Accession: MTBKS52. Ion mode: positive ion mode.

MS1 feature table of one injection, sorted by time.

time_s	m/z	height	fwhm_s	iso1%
892	494.476	4.9e1	6	42
892	616.592	2.7e1	4	-
892	497.487	2.0e1	5	-
892	600.555	1.6e1	5	-
892	621.626	1.6e1	5	-
892	270.890	1.1e1	4	-
893	590.574	3.9e1	5	-
893	608.610	3.2e1	5	-
893	554.566	3.1e1	5	-
893	282.274	3.1e1	7	-
893	580.572	3.0e1	9	-
893	539.203	2.5e1	7	-
893	648.626	2.4e1	6	-
893	628.589	1.9e1	5	-
893	528.530	1.6e1	4	-
893	302.900	1.6e1	5	-
893	552.544	4.9e1	2	-
893	482.463	4.3e1	5	-
893	576.555	4.1e1	5	-
893	604.585	2.9e1	5	-
893	572.516	2.5e1	8	-
893	636.626	2.3e1	5	-
893	593.572	2.1e1	5	-
893	545.479	1.6e1	3	-
893	605.571	1.6e1	8	-
893	103.955	1.6e1	6	-
893	565.551	1.5e1	5	-
894	186.977	5.6e1	5	-
894	520.483	4.9e1	18	-
894	574.533	3.8e1	4	-
894	563.522	1.9e1	7	-
894	541.185	1.9e1	5	-
894	556.482	1.5e1	5	-
894	505.260	5.8e1	5	-
894	498.503	3.8e1	5	-
894	137.963	3.0e1	12	-
894	544.480	2.4e1	16	-
895	144.982	4.5e1	6	-
895	510.488	4.2e1	5	-
895	620.601	2.9e1	4	-
895	610.627	2.2e1	3	-
895	256.910	2.1e1	7	-
895	518.472	3.4e1	12	-
895	245.881	3.2e1	10	-
895	466.438	3.0e1	12	-
895	478.434	2.6e1	3	-
895	565.544	2.0e1	3	-
896	535.506	2.2e1	3	-
896	614.570	2.1e1	4	-
896	528.547	2.0e1	3	-
896	595.594	1.9e1	3	-
896	311.255	1.8e1	5	-
896	527.535	1.7e1	4	-
896	167.989	1.4e1	5	-
896	270.107	1.2e1	5	-
897	494.793	1.7e1	5	-
897	125.971	1.4e1	3	-
897	524.518	4.9e1	5	-
897	142.993	4.2e1	11	-
897	518.462	2.8e1	5	-
897	454.441	2.3e1	13	-
897	607.595	2.1e1	3	-
898	550.533	5.2e1	7	-
898	562.530	4.9e1	7	-
898	447.245	4.7e1	4	-
898	494.470	4.6e1	6	-
898	564.551	4.5e1	8	-
898	507.273	3.0e1	7	-
898	537.520	3.0e1	5	-
898	579.564	2.6e1	7	-
898	589.558	1.7e1	6	-
898	537.197	1.7e1	2	-
898	466.264	1.4e1	3	-
898	496.486	6.0e1	9	-
898	582.596	3.4e1	10	-
898	596.599	3.2e1	5	-
898	646.622	3.1e1	12	-
898	656.623	1.9e1	10	-
898	125.974	1.6e1	5	-
899	523.497	2.9e1	6	-
899	101.008	2.7e1	8	-
899	504.452	2.7e1	4	-
899	638.646	2.1e1	6	-
899	532.483	4.2e1	7	-
899	442.439	1.9e1	12	-
899	110.521	1.7e1	6	-
900	482.477	4.3e1	9	-
900	521.487	3.9e1	12	-
900	634.626	3.6e1	11	58
900	470.477	2.7e1	3	-
900	674.662	1.9e1	6	-
900	156.989	1.9e1	4	-
900	101.965	1.9e1	7	-
900	651.652	1.6e1	7	-
900	700.656	1.4e1	5	-
900	469.452	1.4e1	9	-
900	548.514	4.9e1	15	-
900	552.546	4.7e1	6	-
900	142.990	4.4e1	3	-
900	492.456	3.7e1	11	-
